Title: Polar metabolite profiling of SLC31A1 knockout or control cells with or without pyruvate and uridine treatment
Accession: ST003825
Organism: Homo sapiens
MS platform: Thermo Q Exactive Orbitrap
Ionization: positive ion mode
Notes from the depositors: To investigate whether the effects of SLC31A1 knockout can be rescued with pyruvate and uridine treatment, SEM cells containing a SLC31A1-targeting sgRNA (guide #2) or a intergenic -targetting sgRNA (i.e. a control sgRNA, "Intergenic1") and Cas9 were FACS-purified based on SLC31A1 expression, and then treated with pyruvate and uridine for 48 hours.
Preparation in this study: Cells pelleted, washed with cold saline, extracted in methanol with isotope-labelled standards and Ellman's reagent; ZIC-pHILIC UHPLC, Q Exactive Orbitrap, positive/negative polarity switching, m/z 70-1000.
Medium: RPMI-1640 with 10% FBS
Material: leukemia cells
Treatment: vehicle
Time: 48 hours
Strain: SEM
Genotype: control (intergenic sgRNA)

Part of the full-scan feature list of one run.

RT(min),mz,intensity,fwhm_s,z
6.74,203.139,6.5e5,21,1
6.74,165.051,4.3e5,34,-
6.79,120.065,2.3e7,18,1
6.79,245.076,8.7e5,18,1
6.79,273.072,6.8e5,16,1
6.81,257.077,7.6e6,21,1
6.81,130.050,4.9e5,21,-
6.84,157.061,7.3e5,19,-
6.84,358.123,6.2e5,21,-
6.86,222.097,7.9e6,21,1
6.86,303.081,1.5e6,37,1
6.86,124.063,4.9e5,19,-
6.89,118.086,5.5e6,18,1
6.89,124.100,3.0e6,12,-
6.89,77.091,7.3e5,12,-
6.89,72.081,5.7e5,12,-
6.91,276.071,9.9e5,19,1
6.91,387.102,8.6e5,24,1
6.91,139.050,6.0e5,21,-
6.94,275.087,5.0e6,37,1
6.94,170.092,1.9e6,19,1
6.96,122.084,9.3e6,6,-
6.96,124.087,5.1e5,75,-
6.99,202.071,1.2e6,34,1
7.01,116.075,7.4e5,21,1
7.04,184.060,8.2e5,31,1
7.04,116.067,7.5e5,18,-
7.06,83.060,1.1e6,22,-
7.09,116.071,1.3e8,18,1
7.09,122.084,1.4e7,13,-
7.09,378.138,7.2e6,18,1
7.09,70.065,2.9e6,16,1
7.09,115.039,6.0e5,10,-
7.09,75.075,5.9e5,18,-
7.09,121.081,4.8e5,16,-
7.09,390.119,4.4e5,34,-
7.09,157.097,4.3e5,16,-
7.11,384.152,6.9e5,18,1
7.13,263.076,3.2e7,25,1
7.13,245.065,9.5e6,24,1
7.16,227.055,5.0e5,22,1
7.23,382.133,1.1e6,54,1
7.26,221.113,2.4e6,49,1
7.26,285.057,1.5e6,25,1
7.26,83.060,9.5e5,43,-
7.26,123.044,6.3e5,13,1
7.26,454.176,5.4e5,13,1
7.26,150.076,4.5e5,21,-
7.28,182.081,8.3e6,16,1
7.28,192.108,7.9e6,15,-
7.28,136.076,2.3e6,15,1
7.28,165.055,1.9e6,16,1
7.28,174.085,1.8e6,15,-
7.28,145.100,1.8e6,15,-
7.28,444.148,7.2e5,13,1
7.28,130.068,7.0e5,13,-
7.31,262.092,1.4e6,19,-
7.33,256.093,1.1e7,19,1
7.36,102.055,3.5e6,55,-
7.36,189.087,2.4e6,16,1
7.36,212.103,1.2e6,18,-
7.36,171.076,1.1e6,16,1
7.41,206.102,9.0e5,18,1
7.46,118.086,1.2e6,6,-
7.51,280.102,5.1e5,115,1
7.58,162.112,6.2e6,17,1
7.58,156.029,8.7e5,15,-
7.61,274.103,2.9e6,25,1
7.61,230.113,5.3e5,18,1
7.66,146.118,2.3e6,17,1
7.66,329.060,1.1e6,13,1
7.68,118.086,1.1e6,39,-
7.68,248.076,6.1e5,49,-
7.68,351.042,4.5e5,12,1
7.71,375.091,8.5e5,18,1
7.73,173.092,4.6e5,18,-
7.78,249.108,3.4e6,30,1
7.78,252.108,8.2e5,54,-
7.83,203.066,6.1e6,12,1
7.83,185.056,2.2e6,12,1
7.83,175.108,1.8e6,13,1
7.83,167.045,1.0e6,10,-
7.83,137.035,8.6e5,12,-
7.86,104.071,9.7e5,48,-
7.86,243.047,6.7e5,13,-
7.88,166.053,6.4e6,9,1
7.88,232.081,2.4e6,33,-
7.88,214.071,2.1e6,13,1
7.88,276.071,1.1e6,37,-
7.88,198.089,1.0e6,12,-
7.88,149.027,5.1e5,10,-
7.91,247.092,1.5e6,36,1
7.91,172.067,7.6e5,12,-
7.93,323.011,1.0e6,16,-
7.93,472.109,6.2e5,9,1
7.93,303.048,4.5e5,10,-
7.93,319.004,4.3e5,18,-
7.96,192.043,4.9e5,21,-
7.98,247.057,3.9e6,12,1
7.98,204.087,1.2e6,30,1
7.98,438.099,1.0e6,12,1
8.01,713.061,1.6e6,9,1
8.01,711.064,1.4e6,10,-
8.01,202.035,1.1e6,13,1
8.01,217.082,1.0e6,15,1
8.01,155.045,8.9e5,31,1
8.01,269.039,8.3e5,13,-
8.01,709.067,7.5e5,9,-
8.01,717.055,7.0e5,9,-
8.01,84.044,5.7e5,33,-
8.01,338.049,4.8e5,9,-
8.01,392.117,4.4e5,31,1
8.01,244.081,4.4e5,16,-
8.03,192.050,6.9e7,22,1
8.03,212.095,2.6e6,102,1
8.03,102.055,2.6e6,34,-
8.03,236.076,1.3e6,15,1
8.03,397.072,1.1e6,16,1
8.03,357.080,8.7e5,21,1
8.03,130.050,6.5e5,28,-
8.06,174.040,1.1e6,25,1
8.06,191.066,7.7e5,28,-
8.06,220.081,7.6e5,52,-
8.06,173.056,5.5e5,58,-
8.06,234.097,4.7e5,100,-
8.11,250.092,7.7e6,33,1
8.11,294.082,2.0e6,36,-
8.11,235.092,1.1e6,12,1
8.11,171.113,7.3e5,223,1
8.11,148.060,7.1e5,28,-
8.13,319.076,1.6e6,12,1
8.13,278.086,5.9e5,61,1
8.13,166.071,5.9e5,37,-
8.16,277.102,9.1e5,19,1
8.18,302.097,5.8e5,18,-
8.23,265.103,7.4e5,25,1
8.23,141.999,5.5e5,17,-
8.23,332.074,4.7e5,12,-
8.23,291.068,4.5e5,18,-
8.31,219.097,3.8e6,17,1
8.31,201.087,6.4e5,18,-
8.33,203.066,3.5e6,12,1
8.33,74.096,8.7e5,97,-
8.36,415.083,7.1e5,15,1
8.38,215.066,5.2e5,12,-
8.41,156.077,3.2e6,5,-
8.41,233.077,2.2e6,12,1
8.43,120.065,1.2e7,15,1
8.43,125.076,2.7e6,12,-
8.43,192.087,2.1e6,16,1
8.43,74.060,8.8e5,13,-
8.46,133.069,3.7e6,6,1
8.51,156.077,1.2e7,15,1
8.51,86.060,1.9e6,15,1
8.53,132.066,8.7e7,16,1
8.53,165.088,1.2e7,22,-
8.53,118.079,1.2e6,15,-
8.53,114.055,5.6e5,18,-
8.53,110.071,5.1e5,21,-
8.53,164.085,4.7e5,19,-
8.56,74.096,8.6e5,12,-
8.58,132.076,1.6e7,12,1
8.58,441.161,1.6e7,12,1
8.58,94.062,6.9e5,6,-
8.58,355.067,5.8e5,15,1
8.61,124.999,7.2e5,7,-
8.63,133.069,2.9e6,7,-
8.63,280.091,7.7e5,9,1
8.63,666.129,6.6e5,15,1
8.66,104.107,3.2e6,18,-
8.68,258.110,1.4e8,15,1
8.68,90.055,5.4e6,13,1
8.68,94.062,1.2e6,10,-
8.68,184.073,1.0e6,15,-
8.68,129.066,6.6e5,15,-
8.68,259.107,4.8e5,15,-
8.70,118.079,1.1e6,9,-
8.70,430.107,7.7e5,16,1
8.70,437.091,6.7e5,21,1
8.73,120.065,5.1e6,18,-
8.73,345.055,1.2e6,12,1
8.73,83.060,1.1e6,119,-
8.73,250.111,6.0e5,50,-
8.73,204.044,5.1e5,19,-
8.73,357.080,4.7e5,18,-
8.75,126.022,1.9e7,13,1
8.75,167.048,9.6e5,12,-
8.75,323.094,8.6e5,13,-
8.75,268.102,6.5e5,18,-
8.78,333.085,3.0e7,37,1
8.78,293.097,5.1e6,19,1
8.78,361.056,3.9e6,21,1
8.78,336.089,2.1e6,22,1
8.78,251.036,1.0e6,10,-
8.78,278.086,8.1e5,19,1
8.78,210.061,7.3e5,18,-
8.78,166.071,6.7e5,18,-
8.78,322.076,6.3e5,19,1
8.80,378.082,1.7e6,22,1
8.80,383.038,1.6e6,21,1
8.80,174.040,8.9e5,16,1
8.83,110.027,1.5e6,7,-
8.83,131.053,1.2e6,6,-
8.83,194.066,8.7e5,18,-
8.83,248.076,4.4e5,16,-
8.83,129.018,4.4e5,19,-
8.85,266.087,4.4e6,10,1
8.85,360.060,1.1e6,18,-
8.85,97.028,7.1e5,10,-
8.85,291.082,6.3e5,13,-
8.85,141.018,5.8e5,18,-
8.85,236.076,5.4e5,12,-
8.85,377.086,4.8e5,19,-
8.88,348.069,9.2e7,10,1
8.88,170.058,2.8e7,12,1
8.88,136.061,5.7e6,10,1
8.88,171.076,5.6e6,6,-
8.88,177.039,3.5e6,18,1
8.88,232.081,2.6e6,12,1
8.88,265.103,1.0e6,34,-
8.88,209.077,9.0e5,12,-
8.88,426.046,8.5e5,10,1
8.88,276.071,7.7e5,21,1
8.88,532.088,6.1e5,13,1
8.88,72.081,4.8e5,7,-
8.88,382.041,4.6e5,18,-
8.90,233.077,2.4e6,13,1
8.90,146.092,6.3e5,15,-
8.93,433.093,6.0e5,35,1
8.93,130.043,4.5e5,13,-
8.98,130.050,1.8e8,13,1
8.98,147.076,1.4e8,13,1
8.98,131.053,1.0e7,13,1
8.98,171.076,9.5e6,12,1
8.98,148.080,8.4e6,13,1
8.98,84.044,7.5e6,12,1
8.98,101.071,2.1e6,9,1
9.00,104.107,3.2e6,28,1
9.00,342.102,6.3e5,21,-
9.02,664.113,5.6e6,12,1
9.02,130.088,5.0e5,9,-
9.05,393.101,3.6e6,21,1
9.07,133.061,4.1e7,12,1
9.07,87.055,2.6e6,9,1
9.07,134.064,2.2e6,7,1
9.07,116.034,1.3e6,13,-
9.07,493.110,8.7e5,12,1
9.07,525.156,6.3e5,10,-
9.10,263.087,2.8e6,13,1
9.12,249.108,5.9e6,49,-
9.12,191.066,1.9e6,13,1
9.12,239.066,5.5e5,15,1
9.12,415.083,4.8e5,19,-
9.15,347.071,4.0e6,24,-
9.15,257.077,2.0e6,18,1
9.15,329.060,7.9e5,37,1
9.15,188.055,4.7e5,16,-
9.17,90.055,1.8e6,12,1
9.17,248.124,5.8e5,21,1
9.20,294.082,2.9e6,10,1
9.22,118.086,9.5e5,10,-
9.25,302.097,1.4e6,16,1
9.27,102.055,4.9e6,6,-
9.27,104.071,4.4e6,13,1
9.27,154.074,1.1e6,4,-
9.27,162.076,1.1e6,19,-
9.27,87.044,8.2e5,9,-
9.27,86.060,7.0e5,13,-
9.27,180.087,4.8e5,15,-
9.30,508.109,5.3e5,12,-
9.32,84.044,9.4e6,7,1
9.32,252.107,7.0e5,13,1
9.35,106.050,1.7e6,15,-
9.35,76.039,6.9e5,15,-
9.35,355.067,6.4e5,21,-
9.35,558.163,5.4e5,12,-
9.35,130.046,5.3e5,6,-
9.37,148.060,1.7e8,12,1
9.37,149.064,1.1e7,12,1
9.37,102.055,7.6e6,10,1
9.37,171.076,7.0e6,12,-
9.37,154.074,3.2e6,10,-
9.37,74.096,1.3e6,41,-
9.37,139.123,7.4e5,196,-
9.37,130.045,6.7e5,9,-
9.37,136.064,6.6e5,12,-
9.37,459.072,6.4e5,22,1
9.37,540.156,5.2e5,12,1
9.39,131.053,5.7e6,7,-
9.39,584.143,1.7e6,12,1
9.42,216.063,2.0e6,12,1
9.44,125.000,1.2e6,4,-
9.47,419.080,1.7e6,16,1
9.49,98.984,8.7e5,6,-
9.49,454.118,7.2e5,22,1
9.49,437.091,6.3e5,38,-
9.52,367.138,3.5e7,10,1
9.52,339.107,1.3e6,10,-
9.52,156.042,6.2e5,18,-
9.52,166.026,6.0e5,13,-
9.52,427.104,5.6e5,10,-
9.54,184.073,6.6e8,16,1
9.54,206.055,2.3e6,16,1
9.54,86.096,7.2e5,10,-
9.54,242.126,6.7e5,12,-
9.57,125.000,4.7e6,13,-
9.57,185.070,2.1e6,15,-
9.57,98.984,1.2e6,15,-
9.57,131.118,1.1e6,9,-
9.57,134.045,1.0e6,13,-
9.59,688.128,5.1e6,13,1
9.59,508.072,3.3e6,13,1
9.59,102.055,1.6e6,9,-
9.59,176.103,9.4e5,15,-
9.59,159.076,7.9e5,16,-
9.59,184.087,7.6e5,15,-
9.59,398.080,6.8e5,12,-
9.59,691.131,5.0e5,13,-
9.59,710.112,5.0e5,13,-
9.59,139.055,4.7e5,13,-
9.62,505.069,4.0e7,12,1
9.62,527.051,6.2e5,16,1
9.64,262.050,6.5e6,24,-
9.64,399.143,3.3e6,18,1
9.64,477.080,2.3e6,19,1
9.64,321.092,1.7e6,19,1
9.64,184.138,1.2e6,9,-
9.69,74.096,1.1e6,12,-
9.72,173.021,1.2e6,12,-
9.74,184.089,5.3e5,19,-
9.76,320.060,5.8e5,21,-
9.79,250.092,4.9e6,15,1
9.79,125.000,1.5e6,13,-
9.79,611.097,9.9e5,15,1
9.81,131.118,1.8e6,25,1
9.81,104.107,1.1e6,33,-
9.84,428.035,3.4e7,13,1
9.84,855.057,1.6e6,12,1
9.84,102.055,1.5e6,21,1
9.84,210.061,6.4e5,27,-
9.84,491.032,6.3e5,15,1
9.86,230.066,7.4e6,15,1
9.86,450.017,9.3e5,28,1
9.86,325.042,8.9e5,12,1
9.89,320.107,1.5e6,13,1
9.89,245.113,5.6e5,13,1
9.91,166.071,4.8e7,18,1
9.91,608.088,3.4e6,15,1
9.91,136.061,2.3e6,25,1
9.91,138.055,5.2e5,16,1
9.91,625.110,4.6e5,13,1
9.91,348.068,4.5e5,30,-
9.94,74.096,1.3e6,16,-
9.94,204.086,9.9e5,15,1
9.94,120.065,9.4e5,36,-
10.01,293.097,4.1e6,30,1
10.04,360.112,9.9e5,26,-
10.09,275.087,1.1e6,48,1
10.09,337.087,1.1e6,18,1
10.09,231.097,8.1e5,15,1
10.09,291.082,6.7e5,14,1
10.16,365.067,6.5e5,23,1
10.34,324.058,6.2e5,14,1
10.42,185.092,6.7e5,6,-
10.42,247.092,5.9e5,6,-
10.42,132.066,5.5e5,156,-
10.42,258.110,4.7e5,6,-
10.57,393.102,1.0e6,20,1
10.57,342.102,8.7e5,20,1
10.59,340.086,1.5e6,17,1
10.62,249.060,4.6e5,14,1
10.64,231.011,6.9e5,15,1
10.64,442.062,4.4e5,24,1
10.67,226.056,9.0e5,17,-
10.72,210.061,2.9e6,12,1
10.74,584.087,1.6e6,14,1
10.74,278.086,6.2e5,80,-
10.77,365.081,6.4e6,24,1
10.77,382.077,6.7e5,24,1
10.79,508.002,6.3e5,18,1
10.82,405.008,4.7e6,15,1
10.84,422.035,4.4e6,15,1
10.84,426.989,6.1e5,18,1
10.92,177.051,1.1e6,11,1
10.92,291.129,7.4e5,12,1
10.92,134.045,7.2e5,11,-
10.95,364.064,1.4e6,12,-
10.97,139.123,6.8e5,240,-
11.02,470.113,5.3e5,20,1
11.07,305.097,2.0e6,12,1
11.07,360.113,1.4e6,14,1
11.07,365.068,8.1e5,15,-
11.07,307.065,6.8e5,14,1
11.10,327.079,4.9e5,12,-
11.12,277.102,6.6e5,12,1
11.20,404.024,2.7e6,15,1
11.38,364.098,2.1e6,12,1
11.38,347.071,1.5e6,20,1
11.41,242.642,4.4e5,15,2
11.43,164.067,8.1e5,17,1
